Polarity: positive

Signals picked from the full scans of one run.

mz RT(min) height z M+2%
149.956 0.04 6.1e0 - -
159.964 0.07 1.7e1 - -
138.978 0.08 3.0e0 - -
111.024 0.10 7.1e0 - -
102.007 0.11 4.1e0 - -
114.973 0.12 1.3e1 - -
186.959 0.13 3.1e1 - -
107.959 0.17 7.1e0 - -
111.986 0.17 4.2e0 - -
139.963 0.18 1.4e1 - -
144.977 0.18 5.4e0 - -
142.968 0.20 2.0e1 - -
138.978 0.20 2.0e0 - -
142.961 0.23 1.6e1 - -
130.008 0.25 4.1e0 - -
169.994 0.25 2.0e0 - -
186.962 0.26 3.3e1 - -
103.964 0.26 3.0e0 - -
193.060 0.26 2.0e0 - -
241.884 0.28 1.3e1 - -
159.964 0.28 1.1e1 - -
126.967 0.28 5.1e0 - -
185.988 0.30 5.1e0 - -
239.913 0.30 2.0e0 - -
115.976 0.30 4.1e0 - -
114.974 0.32 1.3e1 - -
158.001 0.33 7.1e0 - -
102.018 0.33 5.1e0 - -
155.003 0.34 1.3e1 - -
120.024 0.36 2.0e0 - -
139.966 0.36 1.3e1 - -
149.949 0.36 9.1e0 - -
118.943 0.37 8.6e0 - -
143.960 0.38 2.9e1 - -
155.007 0.38 1.3e1 - -
145.939 0.39 2.4e1 - -
114.969 0.39 1.3e1 - -
149.026 0.42 2.0e0 - -
102.017 0.43 5.1e0 - -
124.955 0.47 5.1e0 - -
